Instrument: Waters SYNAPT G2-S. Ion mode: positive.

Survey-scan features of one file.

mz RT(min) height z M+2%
124.038 0.56 1.6e3 - -
144.983 0.56 7.7e2 - -
145.050 0.77 3.3e3 - -
116.071 0.77 2.8e3 - -
124.087 0.77 2.8e3 - -
241.129 0.77 2.2e3 - -
227.066 0.77 1.4e3 - -
166.098 0.77 1.4e3 - -
157.061 0.77 1.3e3 - -
111.055 0.77 1.1e3 - -
176.128 0.77 8.8e2 - -
129.102 0.77 7.0e2 - -
203.052 0.85 2.7e3 - -
305.084 0.85 2.6e3 - -
152.071 0.85 2.3e3 - -
204.086 0.85 2.2e3 - -
258.980 0.85 1.7e3 - -
423.146 0.85 1.6e3 - -
205.068 0.85 1.5e3 - -
162.022 0.85 1.2e3 - -
404.997 0.91 3.4e3 - -
415.963 0.91 3.4e3 - -
444.989 0.91 3.2e3 - -
437.972 0.91 2.7e3 - -
132.044 0.91 2.2e3 - -
231.160 0.91 2.1e3 - -
328.957 0.91 2.0e3 - -
241.081 0.91 1.5e3 - -
248.113 0.91 1.2e3 - -
319.089 0.91 1.1e3 - -
112.077 0.91 1.0e3 - -
173.962 0.91 7.6e2 - -
239.100 0.99 2.9e3 - -
221.065 0.99 2.7e3 - -
156.065 0.99 2.2e3 - -
158.093 0.99 1.7e3 - -
255.095 0.99 1.6e3 - -
187.108 0.99 1.5e3 - -
244.129 0.99 1.4e3 - -
136.015 0.99 1.0e3 - -
175.108 0.99 1.0e3 - -
188.129 0.99 8.7e2 - -
202.107 0.99 7.4e2 - -
212.054 1.04 3.2e3 - -
383.094 1.04 2.9e3 - -
218.048 1.04 2.7e3 - -
123.056 1.04 2.4e3 - -
201.073 1.04 2.0e3 - -
306.002 1.04 1.8e3 - -
178.050 1.04 1.7e3 - -
272.056 1.04 1.6e3 - -
360.130 1.04 8.7e2 - -
383.053 1.04 6.0e2 - -
329.085 1.04 5.3e2 - -
230.081 1.10 2.1e3 - -
204.064 1.10 2.0e3 - -
229.032 1.10 2.0e3 - -
284.074 1.10 1.5e3 - -
362.085 1.10 1.1e3 - -
295.086 1.10 1.1e3 - -
275.124 1.10 9.6e2 - -
354.129 1.18 3.2e3 - -
341.026 1.18 3.1e3 - -
198.075 1.18 3.1e3 - -
314.085 1.18 2.4e3 - -
240.085 1.18 2.3e3 - -
212.090 1.18 2.2e3 - -
418.132 1.18 2.2e3 - -
267.135 1.18 2.0e3 - -
208.097 1.18 1.8e3 - -
194.118 1.18 1.4e3 - -
251.009 1.18 1.1e3 - -
378.139 1.18 7.9e2 - -
186.150 1.18 7.7e2 - -
164.107 1.24 3.4e3 - -
185.092 1.24 3.0e3 - -
136.931 1.24 2.9e3 - -
157.073 1.24 2.8e3 - -
167.082 1.24 2.3e3 - -
270.095 1.24 2.2e3 - -
313.082 1.24 1.6e3 - -
242.101 1.24 1.5e3 - -
164.986 1.24 1.1e3 - -
177.054 1.24 1.1e3 - -
412.123 1.24 8.1e2 - -
185.042 1.32 1.3e3 - -
261.097 1.38 3.2e3 - -
143.034 1.38 2.6e3 - -
366.177 1.38 2.3e3 - -
199.058 1.38 1.7e3 - -
166.123 1.38 1.5e3 - -
406.168 1.38 1.2e3 - -
187.058 1.38 8.0e2 - -
324.059 1.38 7.8e2 - -
309.082 1.38 7.2e2 - -
176.043 1.38 5.1e2 - -
269.160 1.46 3.1e3 - -
145.050 1.46 2.8e3 - -
112.076 1.46 2.3e3 - -
186.056 1.46 2.0e3 - -
358.108 1.46 1.7e3 - -
137.988 1.46 1.4e3 - -
413.266 1.46 7.9e2 - -
139.988 1.46 5.5e2 - -
279.094 1.52 2.4e3 - -
113.964 1.52 1.2e3 - -
190.933 1.52 8.9e2 - -
204.032 1.52 8.7e2 - -
187.039 1.52 6.8e2 - -
191.940 1.52 5.2e2 - -
196.133 1.57 2.2e3 - -
155.082 1.57 1.7e3 - -
229.067 1.65 1.4e3 - -
238.070 1.71 3.4e3 - -
201.074 1.71 3.2e3 - -
224.066 1.71 3.1e3 - -
210.075 1.71 2.8e3 - -
459.136 1.71 1.4e3 - -
182.118 1.79 3.4e3 - -
163.087 1.79 3.3e3 - -
398.146 1.79 2.8e3 - -
285.093 1.79 2.8e3 - -
358.111 1.79 2.5e3 - -
165.067 1.79 2.5e3 - -
326.160 1.79 2.4e3 - -
356.133 1.79 2.4e3 - -
237.087 1.79 2.1e3 - -
243.085 1.79 1.9e3 - -
316.082 1.85 3.3e3 - -
199.095 1.85 3.3e3 - -
151.087 1.85 2.8e3 - -
254.140 1.85 2.6e3 - -
292.119 1.85 2.6e3 - -
241.069 1.85 2.4e3 - -
193.097 1.85 2.1e3 - -
125.071 1.85 2.1e3 - -
308.150 1.85 2.0e3 - -
162.092 1.85 1.4e3 - -
191.082 1.94 3.3e3 - -
252.123 1.94 3.3e3 - -
366.118 1.94 2.9e3 - -
380.133 1.94 2.8e3 - -
154.086 1.94 2.8e3 - -
111.045 1.94 2.7e3 - -
168.102 1.94 2.7e3 - -
294.134 1.94 2.7e3 - -
268.118 1.94 2.5e3 - -
236.128 1.94 2.5e3 - -
267.084 1.94 2.5e3 - -
172.096 1.94 2.4e3 - -
290.102 2.00 3.3e3 - -
234.113 2.00 3.3e3 - -
167.070 2.00 3.3e3 - -
422.143 2.00 3.2e3 - -
280.118 2.00 3.2e3 - -
251.089 2.00 3.1e3 - -
119.050 2.00 3.1e3 - -
289.125 2.00 3.1e3 - -
396.128 2.00 3.1e3 - -
278.102 2.00 2.9e3 - -
264.123 2.00 2.9e3 - -
252.086 2.00 2.9e3 - -
155.070 2.00 2.8e3 - -
286.110 2.00 2.8e3 - -
295.077 2.00 2.7e3 - -
230.119 2.00 2.7e3 - -
369.116 2.00 2.7e3 - -
140.071 2.00 2.6e3 - -
201.058 2.00 2.3e3 - -
214.108 2.00 2.3e3 - -
250.144 2.00 2.2e3 - -
244.062 2.00 2.2e3 - -
453.100 2.00 2.2e3 - -
223.109 2.00 2.0e3 - -
384.128 2.06 3.1e3 - -
246.112 2.06 2.6e3 - -
439.121 2.06 2.6e3 - -
274.108 2.06 2.4e3 - -
411.126 2.06 2.3e3 - -
306.134 2.06 2.3e3 - -
212.128 2.06 1.7e3 - -
451.120 2.14 3.4e3 - -
174.055 2.14 3.0e3 - -
135.081 2.14 2.7e3 - -
255.120 2.14 1.9e3 - -
161.060 2.20 3.1e3 - -
359.131 2.20 2.7e3 - -
231.064 2.20 2.6e3 - -
161.097 2.20 2.6e3 - -
189.091 2.20 2.6e3 - -
415.156 2.20 2.5e3 - -
318.135 2.20 2.5e3 - -
233.080 2.20 2.5e3 - -
443.153 2.20 2.3e3 - -
167.107 2.20 2.0e3 - -
131.086 2.20 2.0e3 - -
333.096 2.20 1.6e3 - -
232.062 2.20 1.5e3 - -
293.100 2.34 3.4e3 - -
449.105 2.34 3.3e3 - -
469.203 2.34 3.1e3 - -
353.156 2.34 3.0e3 - -
137.097 2.34 2.2e3 - -
275.090 2.34 1.9e3 - -
179.107 2.34 1.8e3 - -
139.076 2.42 3.2e3 - -
351.142 2.42 2.5e3 - -
421.110 2.42 2.2e3 - -
305.099 2.42 2.1e3 - -
249.146 2.42 1.9e3 - -
291.121 2.48 3.0e3 - -
441.136 2.48 2.4e3 - -
479.152 2.48 2.0e3 - -
121.102 2.48 1.6e3 - -
437.141 2.48 1.6e3 - -
335.148 2.48 1.2e3 - -
354.134 2.48 1.1e3 - -
107.086 2.54 3.4e3 - -
419.094 2.54 2.9e3 - -
235.095 2.54 2.8e3 - -
261.073 2.54 2.5e3 - -
259.096 2.54 2.4e3 - -
148.076 2.54 2.2e3 - -
260.129 2.54 2.1e3 - -
317.100 2.54 1.9e3 - -
477.136 2.54 1.9e3 - -
203.070 2.54 1.9e3 - -
453.137 2.54 1.9e3 - -
237.111 2.54 1.6e3 - -
279.120 2.54 1.4e3 - -
371.131 2.62 2.9e3 - -
433.109 2.62 2.5e3 - -
245.079 2.62 1.9e3 - -
234.081 2.62 1.9e3 - -
316.117 2.62 1.7e3 - -
447.125 2.62 1.6e3 - -
257.080 2.62 1.6e3 - -
358.124 2.62 1.4e3 - -
201.164 2.62 1.4e3 - -
297.130 2.62 1.1e3 - -
133.065 2.68 3.4e3 - -
207.138 2.68 2.4e3 - -
163.112 2.68 1.8e3 - -
147.117 2.68 1.8e3 - -
159.117 2.68 1.7e3 - -
251.163 2.68 1.7e3 - -
161.133 2.68 1.4e3 - -
175.112 2.68 1.4e3 - -
205.122 2.68 1.2e3 - -
526.136 2.76 2.4e3 - -
109.065 2.76 2.2e3 - -
116.071 2.76 9.6e2 - -
201.092 2.82 2.3e3 - -
237.148 2.82 7.2e2 - -
111.081 2.90 3.0e3 - -
187.075 2.90 1.8e3 - -
370.128 2.90 1.4e3 - -
294.137 2.90 9.6e2 - -
311.183 2.96 1.9e3 - -
253.142 2.96 1.7e3 - -
307.151 2.96 1.4e3 - -
325.161 2.96 1.1e3 - -
203.179 2.96 1.1e3 - -
453.172 2.96 1.0e3 - -
182.058 2.96 8.1e2 - -
279.158 2.96 5.7e2 - -
485.191 3.02 3.2e3 - -
123.081 3.02 2.9e3 - -
405.114 3.02 2.7e3 - -
467.154 3.02 2.5e3 - -
351.105 3.02 2.1e3 - -
201.125 3.02 2.0e3 - -
355.135 3.02 1.6e3 - -
426.142 3.02 1.6e3 - -
339.179 3.02 1.3e3 - -
288.103 3.02 1.1e3 - -
319.116 3.02 9.7e2 - -
295.187 3.10 3.2e3 - -
195.101 3.10 2.3e3 - -
261.110 3.10 1.6e3 - -
429.174 3.16 2.5e3 - -
229.122 3.16 2.1e3 - -
337.162 3.16 1.9e3 - -
465.171 3.16 1.6e3 - -
223.063 3.16 1.2e3 - -
275.127 3.16 1.2e3 - -
309.080 3.16 9.1e2 - -
353.124 3.16 8.9e2 - -
123.044 3.16 6.4e2 - -
192.922 3.16 6.4e2 - -
481.216 3.24 1.7e3 - -
243.062 3.24 1.7e3 - -
130.967 3.24 8.4e2 - -
273.167 3.30 2.3e3 - -
233.154 3.30 2.0e3 - -
229.141 3.30 1.9e3 - -
429.115 3.30 1.4e3 - -
313.105 3.30 1.3e3 - -
125.986 3.30 1.2e3 - -
136.931 3.30 1.2e3 - -
252.128 3.30 7.9e2 - -
325.164 3.30 7.6e2 - -
469.178 3.38 2.7e3 - -
431.095 3.38 2.2e3 - -
369.117 3.38 1.7e3 - -
214.986 3.38 7.6e2 - -
170.997 3.38 6.2e2 - -
135.081 3.44 3.2e3 - -
431.065 3.44 3.2e3 - -
283.096 3.44 2.9e3 - -
129.068 3.44 2.6e3 - -
329.101 3.44 2.6e3 - -
141.070 3.44 2.5e3 - -
343.026 3.44 2.3e3 - -
297.043 3.44 2.2e3 - -
429.079 3.44 2.2e3 - -
337.126 3.44 1.8e3 - -
447.196 3.44 1.7e3 - -
193.053 3.44 1.6e3 - -
117.070 3.44 1.6e3 - -
232.997 3.44 1.4e3 - -
487.056 3.44 1.3e3 - -
472.222 3.44 1.3e3 - -
339.140 3.44 1.0e3 - -
110.976 3.44 8.5e2 - -
389.084 3.44 7.9e2 - -
358.222 3.50 3.1e3 - -
309.167 3.50 2.5e3 - -
293.172 3.58 3.4e3 - -
401.141 3.58 1.7e3 - -
497.126 3.64 3.1e3 - -
153.019 3.64 2.2e3 - -
165.055 3.64 2.0e3 - -
279.122 3.64 1.8e3 - -
485.150 3.64 1.1e3 - -
245.082 3.64 9.1e2 - -
144.993 3.64 4.0e2 - -
144.057 3.72 3.4e3 - -
357.096 3.72 3.4e3 - -
207.031 3.72 2.2e3 - -
779.179 3.72 1.5e3 - -
365.123 3.72 5.4e2 - -
173.133 3.78 2.8e3 - -
271.152 3.78 2.2e3 - -
187.076 3.78 1.8e3 - -
443.155 3.78 1.5e3 - -
277.142 3.78 1.1e3 - -
245.079 3.78 1.0e3 - -
523.255 3.86 7.1e2 - -
142.967 3.86 5.2e2 - -
548.271 3.98 1.7e3 - -
289.105 3.98 1.6e3 - -
377.084 3.98 9.6e2 - -
477.134 3.98 7.9e2 - -
473.199 4.06 3.2e3 - -
161.060 4.06 2.9e3 - -
457.204 4.06 2.5e3 - -
281.100 4.06 1.9e3 - -
435.127 4.06 1.9e3 - -
171.101 4.06 1.8e3 - -
221.116 4.06 1.7e3 - -
465.136 4.06 1.4e3 - -
531.146 4.06 1.3e3 - -
133.065 4.06 1.2e3 - -
349.095 4.06 1.1e3 - -
182.058 4.06 9.0e2 - -
279.156 4.06 7.1e2 - -
413.141 4.12 2.4e3 - -
237.110 4.12 1.1e3 - -
117.960 4.12 5.3e2 - -
145.102 4.20 3.4e3 - -
223.133 4.20 3.2e3 - -
263.067 4.20 3.1e3 2 -
159.117 4.20 2.9e3 - -
143.086 4.20 2.9e3 - -
201.128 4.20 2.6e3 - -
131.086 4.20 2.5e3 - -
353.161 4.20 2.3e3 - -
183.117 4.20 2.3e3 - -
337.161 4.20 1.9e3 - -
157.101 4.20 1.8e3 - -
109.102 4.20 1.8e3 - -
209.116 4.20 1.8e3 - -
251.093 4.20 1.6e3 - -
171.116 4.20 1.2e3 - -
159.081 4.20 1.2e3 - -
263.127 4.20 1.2e3 - -
195.116 4.20 9.2e2 - -
237.148 4.20 9.1e2 - -
281.138 4.20 9.0e2 - -
161.133 4.20 8.1e2 - -
229.157 4.20 7.9e2 - -
203.143 4.20 7.1e2 - -
195.138 4.26 2.0e3 - -
244.095 4.26 1.2e3 - -
229.085 4.34 2.8e3 - -
449.141 4.34 2.4e3 - -
231.100 4.34 2.3e3 - -
471.219 4.34 2.2e3 - -
173.096 4.34 1.8e3 - -
